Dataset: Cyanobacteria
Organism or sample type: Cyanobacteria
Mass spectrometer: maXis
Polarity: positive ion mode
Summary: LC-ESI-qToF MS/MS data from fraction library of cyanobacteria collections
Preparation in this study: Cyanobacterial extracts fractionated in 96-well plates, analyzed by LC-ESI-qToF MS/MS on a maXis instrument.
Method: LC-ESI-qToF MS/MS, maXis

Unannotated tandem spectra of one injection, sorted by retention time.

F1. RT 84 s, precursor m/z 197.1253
strong (>30%): 197.129
medium (5-30%): 101.949 109.075 110.086 123.093 129.114 134.985 150.997 156.962 158.967 162.984 174.969 175.050
weak (<5%): 94.944 107.085 117.935 119.079 125.000 137.099 140.142 146.956 154.971 163.085 176.010 180.987 182.023 184.999 195.098

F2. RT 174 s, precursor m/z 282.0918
strong (>30%): 97.067 105.073 121.031 122.066 123.080 138.057 139.113 149.075 153.050 164.106 166.046 181.087 195.020 202.081 206.123 209.027 210.087 217.128 238.154 241.093 251.746 254.263 264.088 267.075 280.035 280.104 280.150 280.185

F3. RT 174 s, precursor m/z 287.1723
strong (>30%): 287.175
medium (5-30%): 98.100 105.069 110.079 111.050 126.101 127.048 137.106 138.054 142.978 172.097 183.109 199.043 203.076 209.078 209.115 211.146 213.043 216.166 225.129 232.955 243.066 255.111 259.097 270.982 285.166 285.243 285.295

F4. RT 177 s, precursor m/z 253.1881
strong (>30%): 253.191
medium (5-30%): 121.034 131.132 137.108 138.055 165.098 183.114 251.124
weak (<5%): 95.060 105.066 109.079 109.104 125.969 147.026 148.076 155.043 169.139 177.097 181.164 191.080 195.079 198.112 209.039 216.104 219.128 225.028 231.005 251.182

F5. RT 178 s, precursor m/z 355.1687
strong (>30%): 355.170
medium (5-30%): 74.885 99.092 105.074 122.097 153.050 154.088 175.139 183.060 195.099 199.144 210.093 213.040 228.201 231.059 235.190 257.118 259.087 267.933 275.137 293.047 293.108 296.145 297.064 333.183 338.253 353.110 353.187

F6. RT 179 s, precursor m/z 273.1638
strong (>30%): 273.166
medium (5-30%): 105.069 109.102 130.129 132.045 138.092 143.028 153.067 159.157 177.053 177.105 185.078 188.101 189.087 194.070 194.098 195.101 198.078 211.147 212.039 213.026 228.077 231.127 239.187 242.083 255.114 255.171 271.147

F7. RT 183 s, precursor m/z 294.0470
strong (>30%): 294.051
medium (5-30%): 180.100 219.099 274.142
weak (<5%): 105.070 110.109 119.090 151.120 153.131 161.132 162.037 187.065 190.104 199.116 214.067 215.070 221.107 222.091 237.109 263.004 274.108 275.125 275.206 276.129 278.137 278.176 290.301 292.158

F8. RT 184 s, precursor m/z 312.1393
strong (>30%): 105.070 151.076 312.142
medium (5-30%): 112.051 129.035 129.076 133.065 135.049 150.061 150.947 158.119 168.103 177.126 180.135 182.060 198.113 207.109 212.065 226.068 228.072 276.117 283.163 293.165 297.140 300.153 307.319 310.185 310.260

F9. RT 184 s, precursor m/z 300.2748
strong (>30%): 298.125 300.278
medium (5-30%): 109.100 137.097 140.143 169.123 176.113 184.137 185.067 185.118 188.082 188.166 192.132 207.190 212.202 213.194 219.097 220.104 221.097 222.111 223.098 228.225 254.190 259.016 270.158 292.775 298.198 298.241

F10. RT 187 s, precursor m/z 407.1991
strong (>30%): 407.203
medium (5-30%): 99.059 105.067 145.065 173.133 177.075 183.087 192.994 211.092 221.139 230.076 247.135 250.156 256.126 261.148 263.181 280.103 285.162 292.147 300.176 302.162 313.152 326.679 330.148 364.178 375.106 405.146 405.190

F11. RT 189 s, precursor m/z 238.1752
strong (>30%): 238.178
medium (5-30%): 44.977 105.068 113.067 133.029 138.989 164.076 170.106 171.052 173.126 177.060 180.977 189.129 191.080 197.063 200.199 211.096 213.203 217.115 218.117 226.002 236.048 236.152
weak (<5%): 176.105 182.017 207.095 217.051 236.216

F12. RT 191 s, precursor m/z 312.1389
strong (>30%): 312.142
medium (5-30%): 105.068 159.119 186.127 195.123 196.094 209.073 228.099 231.136 264.113 297.183 310.198
weak (<5%): 129.037 130.161 146.105 162.131 163.102 205.061 214.099 237.107 240.154 241.108 250.110 258.188 268.034 284.124 290.165 296.156

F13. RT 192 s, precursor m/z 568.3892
strong (>30%): 197.128
medium (5-30%): 198.131 339.190 434.140 568.396
weak (<5%): 199.130 252.189 340.203 341.200

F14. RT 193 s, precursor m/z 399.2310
strong (>30%): 399.235
medium (5-30%): 105.072 142.125 148.114 162.075 163.111 176.126 181.124 192.991 215.067 240.160 252.198 275.125 278.171 309.069 325.184 345.708 350.700 361.180 364.155 379.739 381.097 396.159 396.273 397.119 397.169 397.205 397.273

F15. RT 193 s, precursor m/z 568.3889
strong (>30%): 197.128 339.192
medium (5-30%): 198.133 252.194 340.198 341.190 568.395
weak (<5%): 251.124 337.244 428.236 429.244 565.273 565.327

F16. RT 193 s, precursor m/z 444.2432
strong (>30%): 444.247
medium (5-30%): 119.049 137.060 156.103 156.977 160.002 180.081 189.071 209.122 212.200 213.213 214.180 233.082 247.132 252.128 252.193 252.998 262.169 266.187 284.114 316.195 333.161 362.683 364.019 394.106 415.167 430.289 442.116

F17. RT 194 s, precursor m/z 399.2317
strong (>30%): 399.237
medium (5-30%): 107.087 143.071 147.115 156.108 163.006 173.083 194.154 212.203 221.169 234.168 326.175 330.214 368.154 381.218 385.161 396.270 397.158 397.272
weak (<5%): 97.026 135.068 176.107 185.069 289.243 293.681 294.220 349.114 382.276

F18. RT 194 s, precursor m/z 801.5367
strong (>30%): 252.193 412.267
medium (5-30%): 183.063 253.196 413.270
weak (<5%): 414.267

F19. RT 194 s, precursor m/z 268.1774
strong (>30%): 105.070 268.180
medium (5-30%): 103.054 106.076 119.087 122.094 137.921 138.977 143.857 145.099 157.104 160.085 160.987 162.095 164.116 167.061 181.078 189.085 206.998 223.069 232.029 235.128 238.178 248.165 252.108 255.066 266.137 266.167

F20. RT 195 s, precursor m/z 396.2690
strong (>30%): 396.270
medium (5-30%): 140.155 160.079 166.085 181.156 182.907 193.082 249.188 252.195 298.207 321.141 330.127
weak (<5%): 100.973 117.052 153.018 169.092 185.084 203.141 230.120 248.137 260.142 267.149 271.067 316.174 321.187 339.112 341.232 376.219

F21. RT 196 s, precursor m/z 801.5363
strong (>30%): 252.194 412.267
medium (5-30%): 183.062 253.196 413.270

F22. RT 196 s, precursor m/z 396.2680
strong (>30%): 396.272
medium (5-30%): 108.996 179.073 181.156 185.078 234.185 252.194 313.156 354.236 377.752 381.225 394.257
weak (<5%): 115.133 143.074 165.130 169.084 212.201 218.057 252.135 255.022 256.110 329.159 333.408 345.216 361.244 362.096 375.681 381.181

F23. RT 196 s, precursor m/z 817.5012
strong (>30%): 410.222 428.231 429.235 657.437
medium (5-30%): 205.049 252.193 253.198 311.137 354.062 372.213 390.194 392.212 410.452 411.227 412.271 413.276 426.241 430.236 434.242 444.241 445.250 461.206 616.271 639.427 641.772 642.378 658.441 659.449

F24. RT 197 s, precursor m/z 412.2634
strong (>30%): 252.193
medium (5-30%): 183.062 253.196 412.264

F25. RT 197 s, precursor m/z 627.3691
strong (>30%): 178.122 399.234 497.262 627.373
medium (5-30%): 161.059 162.067 179.127 185.169 196.134 197.137 235.134 237.227 246.151 252.193 253.193 273.155 274.139 323.159 381.222 382.222 400.235 404.256 405.250 405.299 498.273 610.346 611.350 612.354

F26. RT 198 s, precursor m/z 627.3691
strong (>30%): 178.123 399.235 400.236 610.350
medium (5-30%): 161.061 162.062 163.098 179.127 224.121 252.194 265.152 274.146 331.209 381.226 390.188 396.271 397.218 399.137 401.238 404.256 405.244 440.228 497.266 498.262 499.273 611.357 612.355 627.377

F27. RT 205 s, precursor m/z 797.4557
strong (>30%): 403.207
medium (5-30%): 261.145 396.270 399.229 404.209 416.235 421.214 426.284 761.440 762.446 763.446
weak (<5%): 363.080 397.276 405.208

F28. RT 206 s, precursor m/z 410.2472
strong (>30%): 252.193 410.251
medium (5-30%): 145.065 149.092 166.031 181.158 183.061 195.100 212.206 213.095 214.143 222.090 239.162 250.148 251.134 253.093 292.206 309.188 343.086 349.036 351.140 376.243 382.708 389.273 392.235 393.236 408.211 408.306

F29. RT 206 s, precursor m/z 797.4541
strong (>30%): 403.205
medium (5-30%): 165.057 234.186 261.143 275.159 394.255 395.264 396.270 399.225 404.210 405.207 416.239 418.251 421.217 423.246 426.282 761.445 762.447 779.458
weak (<5%): 178.038 187.040 397.270 412.250 415.197 426.234 764.463 793.374

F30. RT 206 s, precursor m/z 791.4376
strong (>30%): 252.191 396.272 397.190 398.195 415.201 416.238 755.426 756.429
medium (5-30%): 181.015 189.046 253.197 255.129 289.091 394.260 399.233 403.205 410.253 411.219 411.254 412.264 413.156 417.238 418.248 421.211 431.182 772.390 773.424 774.394
